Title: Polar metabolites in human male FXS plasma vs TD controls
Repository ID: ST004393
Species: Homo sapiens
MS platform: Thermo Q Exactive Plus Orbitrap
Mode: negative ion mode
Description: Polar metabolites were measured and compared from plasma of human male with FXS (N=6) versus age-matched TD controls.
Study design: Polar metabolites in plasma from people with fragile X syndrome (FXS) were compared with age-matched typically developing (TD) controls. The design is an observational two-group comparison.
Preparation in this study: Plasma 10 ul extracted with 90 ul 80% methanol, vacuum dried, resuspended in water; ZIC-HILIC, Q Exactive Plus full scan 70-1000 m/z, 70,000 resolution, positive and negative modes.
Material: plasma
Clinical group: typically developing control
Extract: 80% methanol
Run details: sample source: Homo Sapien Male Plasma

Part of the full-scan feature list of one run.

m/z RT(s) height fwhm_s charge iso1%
415.226 139 1.2e5 16 - -
299.223 139 1.0e5 10 - -
549.217 139 7.3e4 7 - -
453.263 139 6.7e4 10 - -
213.085 140 2.6e5 7 - -
415.140 140 1.4e5 7 - -
187.133 140 9.9e4 9 - -
98.035 140 9.9e4 9 - -
99.044 140 9.6e4 10 - -
185.046 140 9.1e4 7 - -
297.171 140 7.0e4 9 - -
241.108 140 7.0e4 11 - -
262.620 140 3.7e5 9 2 27
331.192 140 1.9e5 11 1 18
307.192 140 1.1e5 11 - -
353.234 140 7.8e4 13 - -
341.233 140 7.3e4 13 - -
255.114 140 6.5e4 13 - -
131.035 142 7.6e5 7 - -
285.207 142 3.5e5 7 1 18
236.134 142 2.0e5 7 2 44
471.242 142 1.9e5 7 1 34
295.156 142 1.8e5 5 - -
196.062 142 1.6e5 14 - -
212.093 142 1.5e5 9 - -
156.066 142 1.4e5 13 - -
191.093 142 1.4e5 10 - -
168.115 142 1.3e5 9 - -
142.040 142 1.1e5 9 - -
145.086 142 1.1e5 9 - -
158.035 142 1.0e5 9 - -
178.061 142 9.8e4 9 - -
122.975 142 8.5e4 7 - -
205.108 142 7.8e4 10 - -
177.041 142 7.2e4 6 - -
235.117 142 7.8e5 7 2 36
514.285 142 2.4e5 6 1 46
337.239 142 1.9e5 10 1 24
591.319 142 8.9e4 9 - -
243.171 142 7.1e4 9 - -
228.160 142 6.8e4 6 - -
528.264 143 4.0e5 7 1 33
171.102 143 3.0e5 21 - -
269.151 143 1.5e5 7 - -
264.626 143 9.8e4 6 - -
100.003 143 9.1e4 6 - -
473.275 143 2.7e5 6 1 29
327.218 143 1.9e5 7 - -
323.223 143 1.7e5 10 - -
238.127 143 1.6e5 10 - -
317.161 143 1.4e5 6 - -
611.381 143 1.1e5 7 1 40
447.130 143 1.1e5 11 1 31
349.239 143 1.1e5 23 - -
365.234 143 6.9e4 9 - -
182.045 144 6.8e5 9 - -
283.192 144 4.3e5 6 1 15
425.231 144 3.5e5 8 1 22
232.059 144 2.8e5 6 2 25
297.207 144 2.3e5 6 - -
215.092 144 2.2e5 14 - -
161.107 144 1.8e5 7 - -
259.119 144 1.6e5 7 - -
431.230 144 1.5e5 6 - -
295.191 144 1.3e5 9 - -
397.169 144 1.2e5 7 - -
96.984 144 1.2e5 6 - -
335.223 144 1.1e5 11 - -
253.135 144 9.7e4 10 - -
289.129 144 9.0e4 7 - -
462.178 144 8.2e4 6 - -
154.983 144 8.0e4 6 - -
282.629 144 7.8e4 4 - -
139.006 144 6.5e4 6 - -
223.134 145 1.7e5 5 - -
301.120 145 1.5e5 6 - -
473.146 145 1.3e5 6 - -
245.139 145 1.1e5 6 - -
467.265 145 1.0e5 7 - -
325.202 145 1.0e5 9 - -
271.192 145 9.3e4 6 - -
277.129 145 8.7e4 9 - -
281.176 145 8.5e4 6 - -
601.324 145 8.3e4 6 - -
339.217 145 8.2e4 9 - -
323.187 145 8.0e4 7 - -
447.260 145 7.2e4 4 - -
471.260 145 7.0e4 7 - -
507.224 145 6.7e4 4 - -
479.229 145 6.6e4 9 - -
513.271 145 6.5e4 7 - -
321.207 145 6.4e4 9 - -
407.281 146 6.7e5 5 1 28
149.060 146 3.1e5 7 - -
463.307 146 2.6e5 5 - -
257.176 146 2.4e5 6 1 17
213.963 146 2.2e5 9 - -
311.666 146 2.2e5 5 - -
481.245 146 2.0e5 6 1 28
236.093 146 1.6e5 6 - -
